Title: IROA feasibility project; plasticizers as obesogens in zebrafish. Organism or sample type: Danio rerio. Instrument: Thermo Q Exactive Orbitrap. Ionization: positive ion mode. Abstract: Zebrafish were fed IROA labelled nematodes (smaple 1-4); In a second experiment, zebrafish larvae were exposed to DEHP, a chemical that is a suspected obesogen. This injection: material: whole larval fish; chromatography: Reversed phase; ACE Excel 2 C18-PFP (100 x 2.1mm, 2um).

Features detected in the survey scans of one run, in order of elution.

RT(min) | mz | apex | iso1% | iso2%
12.38 | 73.532 | 4.0e4 | - | -
12.39 | 79.018 | 1.9e5 | - | -
12.39 | 186.221 | 1.8e5 | 12 | -
12.41 | 89.506 | 7.1e4 | - | -
12.42 | 149.023 | 1.9e5 | 10 | -
12.43 | 163.132 | 1.4e5 | 12 | -
12.43 | 359.238 | 1.1e5 | 19 | -
12.43 | 103.075 | 4.5e4 | - | -
12.45 | 92.522 | 9.2e4 | - | -
12.45 | 94.065 | 4.6e4 | - | -
12.46 | 191.143 | 2.0e5 | 13 | -
12.46 | 213.148 | 1.3e5 | 14 | -
12.46 | 90.507 | 5.6e4 | - | -
12.47 | 195.138 | 8.0e4 | 14 | -
12.47 | 89.507 | 7.4e4 | - | -
12.47 | 194.118 | 5.4e4 | - | -
12.48 | 89.506 | 7.9e4 | - | -
12.49 | 79.018 | 1.7e5 | - | -
12.50 | 376.201 | 2.0e5 | 26 | 5
12.50 | 273.206 | 4.3e4 | - | -
12.51 | 102.007 | 3.7e4 | - | -
12.51 | 311.185 | 1.3e5 | 23 | -
12.51 | 89.507 | 6.5e4 | - | -
12.51 | 293.174 | 3.7e4 | - | -
12.52 | 92.522 | 8.9e4 | - | -
12.52 | 288.252 | 3.7e4 | 27 | -
12.53 | 89.507 | 7.2e4 | - | -
12.53 | 211.169 | 3.6e4 | - | -
12.54 | 88.023 | 1.3e5 | - | -
12.55 | 228.120 | 2.1e5 | 27 | -
12.55 | 79.018 | 2.0e5 | - | -
12.55 | 84.064 | 1.5e5 | - | -
12.55 | 434.311 | 8.1e4 | 26 | -
12.55 | 768.533 | 7.9e4 | 54 | 13
12.55 | 773.494 | 7.3e4 | 48 | -
12.55 | 405.285 | 5.1e4 | 25 | -
12.55 | 108.536 | 4.6e4 | - | -
12.55 | 423.296 | 4.2e4 | 27 | -
12.55 | 751.512 | 4.0e4 | 51 | -
12.55 | 414.214 | 1.5e5 | 28 | 8
12.55 | 419.302 | 7.3e4 | 30 | -
12.57 | 89.507 | 7.2e4 | - | -
12.57 | 243.194 | 5.0e4 | - | -
12.58 | 200.201 | 2.0e5 | 13 | -
12.58 | 193.122 | 1.3e5 | 12 | -
12.58 | 217.180 | 1.0e5 | 15 | -
12.58 | 169.093 | 4.3e4 | - | -
12.59 | 104.107 | 5.3e4 | - | -
12.59 | 79.018 | 1.6e5 | - | -
12.61 | 244.263 | 1.4e5 | 16 | -
12.61 | 88.023 | 1.1e5 | - | -
12.61 | 181.122 | 1.1e5 | 14 | -
12.61 | 235.132 | 5.4e4 | 18 | -
12.62 | 241.143 | 8.3e4 | 16 | -
12.62 | 79.018 | 1.6e5 | - | -
12.63 | 257.210 | 5.8e4 | 18 | -
12.63 | 279.192 | 5.8e4 | 17 | -
12.64 | 102.028 | 3.7e4 | - | -
12.65 | 202.085 | 1.0e5 | 16 | -
12.65 | 357.120 | 5.4e4 | 19 | -
12.65 | 364.221 | 4.6e4 | 26 | -
12.65 | 272.257 | 2.5e5 | 16 | -
12.65 | 85.101 | 5.9e4 | - | -
12.66 | 598.450 | 9.2e4 | 37 | -
12.68 | 79.018 | 1.7e5 | - | -
12.68 | 89.506 | 7.1e4 | - | -
12.68 | 267.195 | 4.1e4 | - | -
12.68 | 295.189 | 2.9e5 | 19 | -
12.68 | 200.201 | 9.2e4 | 13 | -
12.68 | 330.227 | 8.5e4 | 17 | -
12.68 | 313.236 | 7.1e4 | 20 | -
12.68 | 239.127 | 5.1e4 | - | -
12.68 | 217.104 | 5.1e4 | 24 | -
12.68 | 335.184 | 4.9e4 | 17 | -
12.69 | 335.218 | 1.3e5 | 20 | -
12.69 | 88.076 | 1.3e5 | - | -
12.70 | 288.289 | 8.9e4 | 20 | -
12.70 | 224.091 | 4.5e4 | - | -
12.70 | 302.135 | 3.1e5 | 18 | -
12.70 | 120.081 | 1.4e5 | 11 | -
12.72 | 219.195 | 1.1e5 | 11 | -
12.72 | 299.257 | 8.3e4 | 23 | -
12.72 | 89.507 | 6.0e4 | - | -
12.72 | 236.222 | 6.9e4 | - | -
12.74 | 79.018 | 1.6e5 | - | -
12.74 | 244.226 | 4.7e4 | - | -
12.75 | 200.237 | 7.9e4 | 19 | -
12.75 | 89.506 | 5.9e4 | - | -
12.76 | 186.185 | 6.1e4 | - | -
12.77 | 225.148 | 8.9e4 | 12 | -
12.77 | 196.591 | 7.5e4 | 26 | -
12.77 | 339.153 | 5.2e4 | 22 | -
12.77 | 221.117 | 3.9e4 | - | -
12.77 | 432.238 | 7.2e4 | 29 | -
12.78 | 415.212 | 1.1e5 | 26 | -
12.78 | 89.507 | 6.0e4 | - | -
12.78 | 453.165 | 5.4e4 | 30 | -
12.78 | 460.269 | 5.3e4 | 25 | -
12.78 | 437.193 | 2.3e5 | 30 | 5
12.79 | 79.018 | 1.5e5 | - | -
12.79 | 281.247 | 1.4e5 | 19 | -
12.79 | 299.257 | 1.4e5 | 19 | -
12.79 | 197.153 | 5.8e4 | - | -
12.79 | 334.294 | 4.6e4 | 23 | -
12.79 | 171.138 | 1.3e5 | 9 | -
12.79 | 88.023 | 1.1e5 | - | -
12.79 | 339.250 | 5.8e4 | 22 | -
12.80 | 197.537 | 1.0e5 | 31 | -
12.80 | 153.127 | 7.8e4 | - | -
12.80 | 297.081 | 2.4e5 | 24 | 16
12.80 | 223.063 | 1.9e5 | - | -
12.80 | 332.119 | 1.3e5 | 26 | 19
12.80 | 315.092 | 6.6e4 | 31 | -
12.80 | 367.172 | 4.6e4 | - | -
12.80 | 353.049 | 3.7e4 | 30 | -
12.81 | 219.175 | 1.2e5 | 19 | -
12.82 | 84.064 | 1.2e5 | - | -
12.83 | 183.174 | 5.1e4 | - | -
12.84 | 353.143 | 4.0e4 | - | -
12.84 | 89.507 | 6.2e4 | - | -
12.85 | 84.064 | 1.1e5 | - | -
12.86 | 249.182 | 1.4e5 | 15 | -
12.86 | 244.226 | 4.2e4 | 20 | -
12.87 | 227.200 | 1.8e5 | 15 | -
12.88 | 200.201 | 1.2e5 | 13 | -
12.88 | 79.018 | 1.5e5 | - | -
12.88 | 227.128 | 1.2e5 | 14 | -
12.88 | 82.537 | 1.1e5 | - | -
12.88 | 249.110 | 9.7e4 | 12 | -
12.89 | 227.164 | 1.1e5 | 17 | -
12.89 | 338.289 | 4.2e4 | 19 | -
12.89 | 209.153 | 4.9e4 | 13 | -
12.91 | 251.164 | 2.4e5 | 17 | -
12.91 | 231.158 | 6.8e4 | - | -
12.91 | 288.289 | 6.2e4 | 24 | -
12.91 | 167.107 | 4.0e4 | - | -
12.92 | 299.220 | 1.2e5 | 17 | -
12.92 | 253.141 | 5.5e4 | - | -
12.92 | 294.263 | 1.3e5 | 17 | -
12.92 | 277.237 | 1.3e5 | 15 | -
12.93 | 79.018 | 1.5e5 | - | -
12.93 | 528.408 | 5.6e4 | 32 | -
12.94 | 323.218 | 6.0e4 | 25 | -
12.95 | 82.022 | 4.5e4 | - | -
12.96 | 265.179 | 9.6e4 | 17 | -
12.97 | 339.250 | 2.9e5 | 20 | -
12.97 | 317.268 | 2.3e5 | 18 | -
12.97 | 258.279 | 1.5e5 | 18 | -
12.97 | 334.294 | 1.4e5 | 18 | -
12.97 | 79.018 | 1.4e5 | - | -
12.97 | 185.153 | 9.1e4 | 12 | -
12.97 | 263.236 | 6.3e4 | 19 | -
12.97 | 656.492 | 4.4e4 | - | -
12.97 | 205.158 | 3.7e4 | - | -
12.97 | 219.138 | 1.2e5 | 24 | -
12.98 | 233.210 | 3.0e5 | 16 | -
12.98 | 484.382 | 9.9e4 | 27 | -
12.98 | 250.238 | 7.4e4 | 20 | -
12.99 | 215.164 | 6.1e4 | - | -
12.99 | 127.111 | 5.0e4 | - | -
12.99 | 241.107 | 8.5e4 | 13 | -
13.00 | 200.201 | 4.2e4 | - | -
13.01 | 233.190 | 1.1e5 | 20 | -
13.02 | 440.358 | 1.5e5 | 25 | 5
13.02 | 227.200 | 7.7e4 | 15 | -
13.03 | 79.018 | 1.1e5 | - | -
13.03 | 85.076 | 4.2e4 | - | -
13.03 | 378.213 | 5.2e4 | 22 | -
13.04 | 256.264 | 5.1e4 | 22 | -
13.04 | 223.169 | 4.9e4 | - | -
13.04 | 104.107 | 4.8e4 | - | -
13.04 | 82.022 | 4.2e4 | - | -
13.05 | 281.172 | 6.1e4 | - | -
13.06 | 79.018 | 1.2e5 | - | -
13.07 | 396.332 | 2.3e5 | 21 | 5
13.07 | 197.190 | 7.2e4 | - | -
13.07 | 379.303 | 5.2e4 | 28 | -
13.07 | 401.288 | 7.7e4 | 22 | -
13.08 | 457.203 | 3.9e4 | 25 | -
13.09 | 82.022 | 4.2e4 | - | -
13.10 | 307.187 | 5.8e4 | - | -
13.11 | 179.107 | 3.0e5 | 12 | -
13.11 | 252.196 | 5.0e4 | 16 | -
13.11 | 90.507 | 4.7e4 | - | -
13.12 | 89.507 | 4.8e4 | - | -
13.13 | 352.304 | 2.7e5 | 20 | 3
13.13 | 357.261 | 1.2e5 | 18 | -
13.13 | 213.185 | 6.0e4 | - | -
13.13 | 335.279 | 1.4e5 | 19 | -
13.13 | 141.091 | 5.4e4 | - | -
13.14 | 317.172 | 1.4e5 | 17 | -
13.15 | 217.122 | 1.1e5 | 16 | -
13.15 | 255.232 | 4.2e4 | - | -
13.15 | 88.076 | 1.2e5 | - | -
13.15 | 214.253 | 1.1e5 | 18 | -
13.16 | 79.018 | 1.2e5 | - | -
13.16 | 197.153 | 1.8e5 | 11 | -
13.16 | 484.382 | 6.0e4 | - | -
13.17 | 313.234 | 2.0e5 | - | -
13.17 | 308.279 | 2.4e5 | 17 | -
13.17 | 291.253 | 1.9e5 | 16 | -
13.18 | 314.238 | 3.8e4 | - | -
13.19 | 89.506 | 5.1e4 | - | -
13.19 | 163.075 | 6.7e4 | - | -
13.20 | 90.507 | 4.2e4 | - | -
13.20 | 221.117 | 5.2e4 | - | -
13.20 | 105.033 | 5.1e4 | - | -
13.21 | 440.358 | 9.7e4 | 24 | -
13.21 | 79.018 | 1.2e5 | - | -
13.21 | 253.179 | 7.7e4 | 19 | -
13.23 | 269.209 | 1.8e5 | 17 | -
13.23 | 247.226 | 1.3e5 | 15 | -
13.23 | 199.169 | 1.2e5 | 13 | -
13.24 | 264.253 | 4.1e4 | 23 | -
13.24 | 107.049 | 7.9e4 | - | -
13.25 | 205.122 | 8.3e4 | 16 | -
13.25 | 149.059 | 7.5e4 | 14 | -
13.25 | 323.160 | 3.7e4 | - | -
13.25 | 82.022 | 3.7e4 | - | -
13.25 | 156.042 | 1.7e5 | 6 | 9
13.26 | 401.288 | 3.9e4 | 34 | -
13.26 | 115.075 | 8.2e4 | - | -
13.27 | 396.333 | 1.2e5 | 26 | -
13.27 | 90.507 | 5.0e4 | - | -
13.28 | 193.123 | 4.4e4 | 15 | -
13.28 | 89.506 | 4.7e4 | - | -
13.29 | 259.189 | 7.2e4 | 19 | -
13.29 | 147.065 | 3.6e4 | - | -
13.31 | 255.232 | 4.5e4 | - | -
13.31 | 367.172 | 4.2e4 | - | -
13.31 | 315.194 | 3.9e4 | 23 | -
13.32 | 352.305 | 1.5e5 | 21 | -
13.32 | 335.279 | 7.4e4 | 25 | -
13.32 | 89.507 | 5.4e4 | - | -
13.33 | 357.261 | 6.1e4 | - | -
13.34 | 129.070 | 4.6e4 | - | -
13.35 | 221.117 | 1.1e5 | 16 | -
13.35 | 193.123 | 4.7e4 | 15 | -
13.36 | 383.165 | 1.9e5 | 19 | 3
13.36 | 79.018 | 1.1e5 | - | -
13.37 | 291.253 | 1.2e5 | 18 | -
13.37 | 378.213 | 6.0e4 | 22 | -
13.37 | 313.234 | 1.3e5 | 18 | -
13.38 | 308.279 | 1.4e5 | 16 | -
13.39 | 267.172 | 1.8e5 | 13 | -
13.39 | 70.013 | 1.0e5 | - | -
13.39 | 289.154 | 4.6e4 | - | -
13.40 | 178.568 | 9.4e4 | 22 | -
13.40 | 89.507 | 4.8e4 | - | -
13.40 | 440.358 | 4.1e4 | 26 | -
13.40 | 149.059 | 1.0e5 | 9 | -
13.40 | 121.028 | 4.3e4 | - | -
13.44 | 90.507 | 4.1e4 | - | -
13.45 | 200.201 | 1.2e5 | 16 | -
13.45 | 396.332 | 1.1e5 | 26 | -
13.45 | 401.288 | 3.7e4 | 28 | -
13.46 | 383.166 | 3.9e4 | - | -
13.46 | 127.111 | 3.8e4 | - | -
13.46 | 79.018 | 9.0e4 | - | -
13.46 | 378.213 | 6.4e4 | 22 | -
13.47 | 301.216 | 6.0e4 | 28 | -
13.48 | 247.226 | 8.0e4 | 17 | -
13.48 | 85.101 | 4.3e4 | - | -
13.48 | 182.190 | 5.0e4 | - | -
13.49 | 269.209 | 1.8e5 | 15 | -
13.51 | 185.153 | 1.2e5 | 10 | -
13.51 | 167.143 | 4.9e4 | 16 | -
13.51 | 211.169 | 4.0e4 | - | -
13.52 | 357.261 | 2.2e5 | 19 | -
13.52 | 249.184 | 8.7e4 | 15 | -
13.52 | 335.279 | 2.9e5 | 19 | -
13.52 | 355.224 | 7.0e4 | 18 | -
13.53 | 181.064 | 3.8e4 | - | -
13.53 | 79.018 | 8.6e4 | - | -
13.54 | 167.034 | 2.9e5 | 9 | -
13.54 | 89.507 | 4.7e4 | - | -
13.56 | 155.070 | 7.1e4 | - | -
13.58 | 315.122 | 6.4e4 | 21 | -
13.58 | 322.293 | 3.6e4 | 24 | -
13.58 | 149.059 | 1.8e5 | 9 | -
13.58 | 332.148 | 4.4e4 | 22 | -
13.58 | 251.124 | 3.8e4 | - | -
13.59 | 282.279 | 7.9e4 | 15 | -
13.59 | 322.271 | 7.6e4 | 18 | -
13.59 | 229.143 | 6.8e4 | - | -
13.59 | 430.887 | 7.8e4 | - | -
13.59 | 432.886 | 6.6e4 | - | -
13.59 | 428.890 | 5.0e4 | - | -
13.60 | 181.159 | 5.0e4 | - | -
13.60 | 228.269 | 1.9e5 | - | -
13.60 | 199.169 | 1.8e5 | 12 | -
13.61 | 430.293 | 6.6e4 | 24 | -
13.62 | 457.301 | 9.4e4 | 20 | -
13.62 | 437.206 | 9.0e4 | 22 | 11
13.62 | 499.314 | 4.9e4 | 25 | -
13.62 | 444.307 | 1.3e5 | 25 | -
13.63 | 271.227 | 8.1e4 | 18 | -
13.63 | 79.018 | 8.3e4 | - | -
13.64 | 324.286 | 2.6e5 | 19 | -
13.65 | 79.018 | 7.2e4 | - | -
13.66 | 264.253 | 1.1e5 | 15 | -
13.66 | 107.070 | 3.9e4 | - | -
13.68 | 153.127 | 3.9e4 | - | -
13.68 | 117.070 | 4.3e4 | - | -
13.68 | 90.507 | 4.1e4 | - | -
13.68 | 392.253 | 3.7e4 | - | -
13.69 | 170.097 | 5.9e4 | - | -
13.69 | 159.138 | 3.7e4 | - | -
13.70 | 251.127 | 5.5e4 | 14 | -
13.71 | 79.018 | 7.4e4 | - | -
13.72 | 258.279 | 2.3e5 | 19 | -
13.72 | 322.272 | 6.9e4 | 23 | -
13.72 | 282.279 | 6.8e4 | 22 | -
13.73 | 211.206 | 4.7e4 | 17 | -
13.73 | 81.520 | 2.6e5 | - | -
13.73 | 240.232 | 9.2e4 | 19 | -
13.74 | 85.076 | 4.6e4 | - | -
13.77 | 89.507 | 4.1e4 | - | -
13.78 | 271.227 | 7.1e4 | - | -
13.78 | 319.223 | 5.3e4 | 24 | -
13.78 | 117.070 | 4.9e4 | - | -
13.78 | 255.232 | 4.9e4 | - | -
13.79 | 297.242 | 8.1e4 | - | -
13.79 | 79.018 | 6.0e4 | - | -
13.79 | 356.184 | 4.3e4 | 21 | -
13.80 | 251.070 | 2.0e5 | 21 | -
13.80 | 325.143 | 1.2e5 | 19 | -
13.80 | 197.095 | 5.6e4 | 20 | -
13.80 | 370.201 | 4.6e4 | 24 | -
13.81 | 267.195 | 7.7e4 | 17 | -
13.81 | 79.018 | 5.7e4 | - | -
13.81 | 221.117 | 6.6e4 | 15 | -
13.81 | 277.178 | 4.2e4 | - | -
13.82 | 81.520 | 2.2e5 | - | -
13.82 | 79.018 | 6.3e4 | - | -
13.84 | 219.175 | 8.6e4 | 16 | -
13.84 | 271.227 | 7.0e4 | 19 | -
13.84 | 260.200 | 4.2e4 | 23 | -
13.84 | 125.060 | 4.0e4 | - | -
13.84 | 237.184 | 5.1e4 | 16 | -
13.86 | 90.507 | 3.7e4 | - | -
13.88 | 81.520 | 2.1e5 | - | -
13.88 | 357.299 | 3.8e4 | - | -
13.88 | 193.158 | 3.7e4 | - | -
13.90 | 372.099 | 2.5e5 | - | -
13.90 | 297.081 | 1.9e5 | 28 | 15
13.90 | 223.063 | 1.7e5 | - | -
13.90 | 373.098 | 1.5e5 | 28 | 9
13.90 | 167.055 | 1.3e5 | - | -
13.90 | 445.254 | 1.1e5 | 28 | -
13.90 | 190.071 | 1.0e5 | - | -
13.90 | 149.045 | 8.4e4 | - | -
13.90 | 406.139 | 7.6e4 | 33 | 23
13.90 | 420.155 | 6.2e4 | 41 | 24
13.90 | 84.058 | 3.6e4 | - | -
13.91 | 413.089 | 2.9e5 | 28 | 9
13.91 | 427.068 | 8.7e4 | 34 | 27
13.91 | 405.263 | 5.7e4 | 32 | -
13.91 | 79.018 | 6.5e4 | - | -
13.91 | 281.247 | 5.6e4 | 17 | -
13.91 | 299.257 | 4.5e4 | - | -
13.91 | 266.150 | 3.9e4 | - | -
13.92 | 221.153 | 6.9e4 | 15 | -
13.92 | 243.135 | 5.9e4 | 14 | -
13.92 | 321.239 | 4.5e4 | 20 | -
13.92 | 89.506 | 4.0e4 | - | -
13.93 | 271.227 | 5.8e4 | 17 | -
13.95 | 377.266 | 5.1e4 | 28 | -
13.96 | 255.232 | 6.1e4 | 21 | -
13.97 | 327.250 | 6.5e4 | 16 | -
13.97 | 322.293 | 6.3e4 | 21 | -
13.97 | 305.267 | 6.2e4 | 16 | -
13.97 | 237.184 | 5.2e4 | 17 | -
13.97 | 142.948 | 3.7e4 | - | -
13.98 | 272.257 | 3.8e4 | - | -
13.99 | 349.270 | 4.7e4 | 23 | -
13.99 | 81.520 | 1.9e5 | - | -
13.99 | 454.375 | 3.7e4 | 31 | -
14.00 | 225.221 | 4.3e4 | 18 | -
14.00 | 708.167 | 3.8e4 | - | -
14.01 | 325.143 | 1.5e5 | 21 | -
14.01 | 79.018 | 5.0e4 | - | -
14.01 | 84.058 | 3.9e4 | - | -
14.03 | 271.227 | 5.6e4 | 17 | -
14.03 | 79.018 | 5.3e4 | - | -
14.03 | 90.507 | 3.9e4 | - | -
14.04 | 707.167 | 5.7e4 | - | -
14.04 | 702.213 | 7.1e4 | 69 | -
14.06 | 704.209 | 3.6e4 | - | -
14.06 | 410.348 | 8.9e4 | 26 | -
14.06 | 197.153 | 3.8e4 | - | -
14.07 | 209.153 | 1.9e5 | 13 | -
14.07 | 153.091 | 1.3e5 | 11 | -
14.08 | 327.077 | 1.2e5 | 18 | -
14.08 | 84.058 | 4.1e4 | - | -
14.13 | 79.018 | 5.5e4 | - | -
14.13 | 295.226 | 4.4e4 | - | -
14.14 | 366.320 | 2.1e5 | 20 | -
14.14 | 283.224 | 1.7e5 | 19 | -
14.14 | 261.242 | 1.0e5 | 16 | -
